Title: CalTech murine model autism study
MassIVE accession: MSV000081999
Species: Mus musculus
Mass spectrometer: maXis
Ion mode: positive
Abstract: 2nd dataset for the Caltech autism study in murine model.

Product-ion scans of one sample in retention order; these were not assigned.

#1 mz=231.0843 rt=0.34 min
84.0448;4%, 84.9593;3%, 86.0978;9%, 101.0060;3%, 114.0667;7%, 116.0718;6%, 116.9870;6%, 120.0654;7%, 124.0817;4%, 125.0712;3%, 128.0364;6%, 130.0880;10%, 131.0813;3%, 132.1072;5%, 134.9940;6%, 137.0300;4%, 139.1144;3%, 151.0399;3%, 161.0275;8%, 164.0251;3%, 166.0962;5%, 173.0930;3%, 178.9836;3%, 179.0427;4%, 184.0599;4%, 185.1212;3%, 187.1034;3%, 188.1031;4%, 196.0561;7%, 201.1251;4%, 202.0558;6%, 211.0394;4%, 214.0671;3%, 214.1091;6%, 221.0595;3%, 231.0858;100%

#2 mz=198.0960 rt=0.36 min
111.9781;8%, 112.9846;9%, 120.0864;9%, 124.0718;11%, 127.0407;9%, 129.9924;9%, 130.0612;8%, 132.9562;18%, 132.9765;9%, 134.9976;9%, 138.0466;23%, 141.0265;11%, 141.9942;8%, 142.9501;7%, 142.9994;9%, 145.0482;18%, 149.0262;8%, 150.9670;35%, 154.0526;9%, 155.0638;9%, 155.9720;25%, 156.0726;8%, 156.9633;9%, 158.9706;8%, 163.0600;9%, 164.0630;9%, 168.9713;7%, 169.1306;10%, 173.9816;100%, 174.9873;36%, 175.9847;12%, 177.0252;16%, 180.0835;14%, 182.0459;11%, 183.0607;10%, 191.9954;24%

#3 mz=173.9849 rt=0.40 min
88.9692;5%, 100.9885;4%, 109.0989;9%, 111.9839;18%, 114.9502;6%, 116.0684;4%, 118.0831;4%, 128.9846;7%, 129.1018;4%, 130.0662;7%, 132.9593;13%, 133.9630;5%, 137.0250;9%, 140.0155;5%, 140.9645;4%, 141.9542;5%, 142.9561;6%, 143.9669;5%, 145.0358;5%, 150.9683;27%, 155.1138;11%, 155.9524;5%, 155.9786;14%, 156.9745;6%, 158.0937;7%, 163.0476;8%, 165.0180;6%, 165.0587;3%, 167.9711;9%, 170.9075;2%, 172.0281;4%, 173.9828;100%

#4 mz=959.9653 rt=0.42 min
147.0726;6%, 184.0819;8%, 260.2039;10%, 267.0832;8%, 333.9146;6%, 338.1494;12%, 377.0195;8%, 388.8130;9%, 415.8833;6%, 432.8565;6%, 435.0526;10%, 447.9220;6%, 525.1533;6%, 539.0804;7%, 539.1769;7%, 594.2282;7%, 595.1678;7%, 603.2166;6%, 608.1043;6%, 620.8487;6%, 627.7189;6%, 654.0486;6%, 662.6344;8%, 709.0836;10%, 718.9969;6%, 722.2060;6%, 741.9359;6%, 746.1035;7%, 748.9325;7%, 763.9368;9%, 804.4914;7%, 807.9821;9%, 825.9730;13%, 922.0076;10%, 958.0071;49%, 959.9746;100%

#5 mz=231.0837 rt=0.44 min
81.0295;11%, 86.0955;21%, 88.0759;11%, 113.9594;9%, 114.0637;17%, 116.0707;9%, 129.0508;9%, 130.0652;12%, 134.0430;13%, 138.0563;11%, 139.1094;11%, 145.9574;16%, 155.0204;14%, 157.1206;14%, 158.0020;9%, 158.0282;6%, 160.9720;16%, 162.0114;13%, 171.0725;15%, 175.0697;11%, 176.0244;11%, 185.0294;14%, 185.1283;6%, 188.0022;9%, 209.0814;11%, 209.9486;8%, 212.1732;9%, 214.0750;14%, 214.1169;11%, 214.9574;11%, 231.0866;100%

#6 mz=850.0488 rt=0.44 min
245.9364;5%, 655.9739;7%, 675.9779;11%, 808.0009;100%, 808.9540;6%, 809.0050;19%, 810.0138;5%, 850.0458;30%

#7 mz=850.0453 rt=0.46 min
543.9561;7%, 675.9847;6%, 808.0003;100%, 808.9995;17%, 850.0419;32%

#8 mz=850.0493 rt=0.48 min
245.9347;4%, 299.9289;5%, 451.9491;5%, 583.9650;6%, 675.9777;9%, 807.8800;4%, 808.0005;100%, 809.0056;16%, 850.0421;30%

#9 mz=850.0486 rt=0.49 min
245.9447;8%, 254.9715;6%, 451.9538;5%, 543.9577;6%, 655.9899;7%, 675.9810;10%, 676.9800;5%, 694.0163;5%, 695.9766;4%, 807.9974;100%, 809.0047;25%, 810.0052;8%, 850.0458;19%

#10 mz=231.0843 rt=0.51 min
100.0345;6%, 116.9835;8%, 132.0694;7%, 132.9627;8%, 133.0085;6%, 138.9664;8%, 139.9704;6%, 140.9670;8%, 150.9652;5%, 153.0508;8%, 158.9776;17%, 166.0297;9%, 168.0627;12%, 168.9955;7%, 170.1028;5%, 171.0509;7%, 172.0967;8%, 177.0518;6%, 184.1283;7%, 185.9283;12%, 188.0219;8%, 188.9290;10%, 188.9659;6%, 190.9592;10%, 200.0469;8%, 206.9316;8%, 206.9858;8%, 207.9857;6%, 211.9085;6%, 213.0169;8%, 213.1302;11%, 229.1264;6%, 231.0865;100%

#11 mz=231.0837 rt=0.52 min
84.9613;4%, 86.0971;14%, 91.0503;3%, 98.9965;5%, 100.0751;5%, 110.0617;7%, 114.0595;4%, 125.0733;7%, 134.9227;9%, 139.1119;4%, 140.0420;3%, 149.9376;4%, 150.9726;6%, 155.0567;5%, 157.1230;3%, 159.0220;5%, 169.1047;6%, 171.1752;8%, 175.1312;6%, 190.9613;4%, 191.1054;6%, 195.1324;5%, 204.0412;4%, 205.0174;4%, 207.0563;5%, 207.9928;4%, 214.1202;9%, 215.1027;8%, 216.9799;5%, 221.0476;6%, 223.0490;4%, 227.9878;6%, 231.0830;100%

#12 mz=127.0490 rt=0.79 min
84.0478;9%, 84.9547;9%, 102.9451;5%, 102.9722;9%, 109.0215;9%, 116.9724;11%, 118.9729;11%, 120.9826;9%, 127.0460;100%

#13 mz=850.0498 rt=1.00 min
245.0115;5%, 319.9386;8%, 563.9711;7%, 564.9698;5%, 583.9811;4%, 655.9693;4%, 675.9824;11%, 807.9088;5%, 808.0002;100%, 809.0101;16%, 850.0452;39%

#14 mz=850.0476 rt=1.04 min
225.9297;4%, 675.9812;13%, 808.0015;100%, 809.0012;10%, 850.0444;34%

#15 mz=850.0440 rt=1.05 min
277.9906;4%, 368.9734;5%, 451.9551;4%, 563.9692;5%, 655.9819;4%, 675.9912;18%, 695.9813;7%, 807.9989;100%, 809.0005;21%, 850.0485;34%

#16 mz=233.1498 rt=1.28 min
84.9604;10%, 86.0978;9%, 98.9862;12%, 116.0726;11%, 116.9837;10%, 124.1090;13%, 128.9857;11%, 132.9548;18%, 134.9934;8%, 136.9531;21%, 150.9682;23%, 153.0090;9%, 155.1123;10%, 155.9730;10%, 158.0169;11%, 162.9646;12%, 162.9955;17%, 167.9517;8%, 168.9773;9%, 169.0478;13%, 169.1224;11%, 174.9475;7%, 176.0228;10%, 180.9798;9%, 187.1216;11%, 189.0713;10%, 191.9930;19%, 192.9718;10%, 197.1115;12%, 206.9973;11%, 209.9789;10%, 210.9863;16%, 215.1408;31%, 217.1051;11%, 218.1127;6%, 233.1469;100%

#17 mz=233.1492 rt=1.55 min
79.0511;13%, 86.0943;10%, 95.0509;9%, 97.0277;5%, 98.9724;10%, 116.9963;13%, 119.0916;9%, 132.1019;49%, 133.1061;10%, 136.0646;11%, 147.1080;8%, 150.0494;10%, 151.1187;14%, 153.9764;8%, 158.0251;11%, 177.0589;11%, 177.9233;9%, 186.1744;6%, 187.1413;19%, 190.0893;7%, 191.0177;25%, 191.1066;8%, 191.9805;11%, 192.9806;8%, 211.0337;18%, 214.1119;12%, 215.0307;6%, 216.1567;12%, 220.1004;8%, 226.1076;11%, 233.1473;100%

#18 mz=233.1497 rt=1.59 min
86.0959;7%, 96.0468;4%, 111.0469;5%, 119.0224;6%, 123.0176;5%, 132.0903;3%, 132.9584;12%, 137.0611;5%, 144.0074;3%, 173.9817;4%, 175.9192;2%, 178.0162;3%, 181.0370;3%, 187.1376;7%, 187.9362;2%, 188.0940;6%, 188.1607;6%, 191.0573;4%, 191.9733;4%, 201.1098;6%, 203.0739;3%, 216.1400;3%, 217.0793;5%, 233.1508;100%

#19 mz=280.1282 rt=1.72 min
88.0583;16%, 105.0342;19%, 110.0666;17%, 114.0612;19%, 116.0199;16%, 116.0701;100%, 120.0818;45%, 132.0036;17%, 133.0305;16%, 133.0583;16%, 136.0774;71%, 146.0648;28%, 149.0197;26%, 151.1216;17%, 172.0830;22%, 173.0826;24%, 175.0914;27%, 193.0596;24%, 195.0196;22%, 200.0724;20%, 201.0241;16%, 205.0889;46%, 221.0888;52%, 234.1266;22%, 234.1926;18%, 241.1084;16%, 245.0797;17%, 245.0942;23%, 249.1054;17%, 261.1207;28%, 263.0990;67%, 264.1021;22%, 265.1054;18%, 275.0627;17%, 276.9591;18%

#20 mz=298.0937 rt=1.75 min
114.0650;15%, 129.0689;15%, 133.0638;15%, 136.0646;33%, 146.0260;17%, 146.0599;16%, 163.1190;14%, 165.0542;39%, 170.0579;20%, 179.0619;14%, 179.1255;15%, 187.0353;17%, 191.1137;15%, 192.0302;46%, 192.0653;16%, 199.1081;13%, 217.0541;17%, 218.0456;21%, 227.9473;20%, 229.1554;15%, 233.0506;22%, 234.0786;18%, 239.1402;19%, 240.0413;14%, 241.1563;14%, 262.0742;23%, 273.0435;17%, 275.1439;27%, 279.1237;25%, 280.0793;20%, 283.1748;14%, 285.1454;17%, 292.7727;23%, 296.0992;28%, 296.1558;24%, 298.0923;100%

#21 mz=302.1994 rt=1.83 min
84.0863;7%, 86.0952;24%, 91.0526;6%, 102.0919;13%, 114.0642;11%, 114.0927;6%, 116.0697;9%, 129.0998;7%, 131.0908;7%, 132.0731;6%, 132.1051;11%, 142.0936;7%, 149.0303;6%, 155.0651;6%, 159.1119;10%, 167.0634;7%, 183.2018;6%, 184.1669;6%, 185.1684;11%, 186.1645;10%, 200.1047;7%, 200.1331;8%, 203.1336;10%, 205.1540;7%, 207.1218;6%, 213.1610;19%, 214.1666;15%, 217.1380;7%, 227.1756;7%, 229.1053;7%, 229.1486;8%, 239.1015;6%, 245.1320;21%, 261.1589;7%, 282.1506;8%, 302.1954;100%

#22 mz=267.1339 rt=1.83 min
103.0555;18%, 113.9658;7%, 116.0733;7%, 119.0499;9%, 120.0787;27%, 121.0831;6%, 129.0621;7%, 131.0495;8%, 132.0788;7%, 136.0630;12%, 140.0820;6%, 143.0819;8%, 147.0666;7%, 147.1101;6%, 152.0562;7%, 164.0682;14%, 164.1279;8%, 165.1110;7%, 166.0635;6%, 166.0848;25%, 168.9238;7%, 177.0621;6%, 182.0237;6%, 200.0434;6%, 209.1002;7%, 210.0640;7%, 212.0314;8%, 223.0545;7%, 230.1302;11%, 238.0672;11%, 243.1338;18%, 249.1285;18%, 250.1458;15%, 251.1428;7%, 261.8488;10%, 267.1365;100%

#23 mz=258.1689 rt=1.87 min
83.9970;15%, 85.1002;11%, 86.0976;11%, 116.0697;21%, 132.0685;11%, 132.9583;28%, 142.9580;24%, 146.0802;9%, 147.0798;8%, 151.9753;11%, 152.0811;9%, 153.1404;11%, 155.9708;26%, 161.9706;14%, 168.0633;13%, 170.1150;10%, 173.9835;100%, 186.0752;11%, 189.1119;9%, 191.9926;8%, 192.9866;9%, 196.0734;10%, 199.1407;9%, 200.1319;15%, 211.0781;12%, 215.0486;10%, 222.0428;10%, 223.0792;9%, 228.0722;10%, 230.1659;10%, 231.0613;11%, 236.0798;13%, 240.1420;8%, 248.0870;10%, 253.0822;8%, 258.1694;77%

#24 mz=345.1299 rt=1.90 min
86.0974;10%, 116.0687;9%, 129.1040;10%, 132.0448;4%, 137.0684;4%, 139.0475;6%, 155.0849;11%, 160.0799;5%, 166.0657;6%, 168.0774;7%, 168.0988;4%, 177.0354;5%, 185.0566;5%, 229.1536;12%, 230.0845;5%, 231.1605;6%, 232.0702;7%, 232.1779;9%, 241.1041;5%, 258.9936;4%, 267.0973;4%, 281.0757;4%, 284.1320;10%, 285.1359;15%, 294.7982;6%, 295.0622;4%, 299.1255;5%, 302.1280;10%, 316.1429;4%, 326.1669;7%, 327.0826;4%, 327.1177;16%, 334.8422;4%, 343.1650;7%, 343.1982;20%, 345.1298;100%

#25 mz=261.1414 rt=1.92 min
84.0824;50%, 86.0956;92%, 89.0580;43%, 114.0674;35%, 116.9873;50%, 127.0396;36%, 130.0706;36%, 130.0857;70%, 133.0313;35%, 133.1060;41%, 144.0775;43%, 156.1485;53%, 158.0584;38%, 158.0952;57%, 159.0951;47%, 173.0907;34%, 175.1279;34%, 177.0088;100%, 182.0542;38%, 184.0666;36%, 186.0896;34%, 191.1089;45%, 200.0162;58%, 202.0699;42%, 213.1417;47%, 217.0940;76%, 219.1203;43%, 225.8875;38%, 230.1354;34%, 237.0267;92%, 242.0803;54%, 244.1098;57%, 245.0860;38%, 245.2228;46%, 253.1653;54%, 257.0358;39%

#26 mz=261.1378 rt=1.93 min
83.0869;8%, 86.0949;8%, 87.1043;16%, 98.9736;11%, 123.0467;9%, 129.0994;12%, 132.1044;12%, 133.0824;10%, 143.0554;12%, 144.0766;10%, 158.0133;17%, 159.0967;11%, 170.0624;9%, 188.0658;8%, 191.9959;8%, 195.0338;8%, 202.0851;9%, 207.0122;13%, 207.0994;8%, 208.1201;8%, 209.0746;8%, 216.1075;13%, 216.1446;15%, 219.1268;10%, 225.1104;8%, 227.1215;12%, 228.0343;21%, 232.1276;11%, 233.1616;11%, 236.1762;9%, 238.1288;14%, 242.1023;16%, 243.1509;15%, 244.1144;14%, 253.0739;8%, 261.1353;100%

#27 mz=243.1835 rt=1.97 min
84.0583;3%, 86.0575;3%, 86.0976;5%, 98.0630;3%, 102.0916;55%, 103.0931;3%, 113.9675;3%, 123.1151;15%, 132.9588;3%, 140.9656;2%, 141.0629;3%, 149.0325;5%, 149.9908;2%, 150.0538;3%, 155.0822;4%, 155.9687;2%, 161.0705;3%, 169.0510;5%, 172.0350;3%, 182.1158;3%, 183.0232;3%, 184.0501;3%, 187.9976;3%, 188.0503;3%, 192.9951;3%, 198.1205;4%, 200.9898;4%, 208.0943;2%, 218.0317;2%, 221.0535;3%, 225.1288;3%, 228.1305;3%, 229.0667;2%, 230.0517;3%, 239.0174;4%, 243.1824;100%

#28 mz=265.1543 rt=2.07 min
84.0793;8%, 104.0527;8%, 106.0475;6%, 115.0830;11%, 116.0718;9%, 116.9612;8%, 120.0799;100%, 121.0881;17%, 122.0626;10%, 131.0511;7%, 134.0605;8%, 151.0849;11%, 153.0803;8%, 163.0039;7%, 174.0249;10%, 177.0623;12%, 177.0974;11%, 190.0056;7%, 195.0185;8%, 201.1010;7%, 204.0497;10%, 204.1026;10%, 208.0598;9%, 211.1181;6%, 219.0807;9%, 224.1398;11%, 226.1753;8%, 238.0065;7%, 238.0410;7%, 241.1517;8%, 241.2801;6%, 243.1287;19%, 245.0338;8%, 248.1313;8%, 263.1370;10%, 265.1560;86%

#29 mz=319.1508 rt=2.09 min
86.0976;29%, 116.0746;14%, 128.1088;12%, 130.0667;17%, 134.9766;12%, 140.0813;15%, 143.0874;17%, 162.0617;18%, 168.1107;12%, 173.1261;32%, 174.1260;20%, 183.1213;11%, 185.1010;11%, 188.0776;15%, 201.1198;61%, 214.0969;17%, 216.1187;25%, 218.0936;11%, 224.1391;11%, 231.0735;11%, 232.0791;23%, 233.0519;13%, 234.0734;13%, 244.9722;12%, 249.1328;17%, 259.0687;19%, 259.1174;12%, 277.1304;100%, 290.1723;11%, 297.1245;14%, 302.1284;38%, 303.1158;17%, 308.6879;29%, 312.6790;12%, 317.1592;14%, 319.1517;99%

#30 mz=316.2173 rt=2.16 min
84.0637;10%, 84.9613;9%, 86.0974;16%, 87.0477;10%, 102.0888;19%, 116.0717;12%, 117.0763;7%, 120.0816;15%, 149.0584;16%, 156.0667;8%, 157.0748;9%, 157.0914;10%, 159.1142;14%, 171.1485;19%, 173.0777;18%, 173.1297;21%, 187.1081;29%, 199.1482;20%, 199.1845;8%, 200.1600;10%, 201.1247;24%, 203.1365;17%, 227.1783;11%, 234.1158;8%, 234.2731;8%, 243.1343;9%, 248.1691;10%, 267.1228;9%, 269.0516;8%, 280.1585;9%, 297.1280;9%, 299.1797;8%, 307.6832;8%, 314.0985;16%, 314.1280;9%, 316.2129;100%
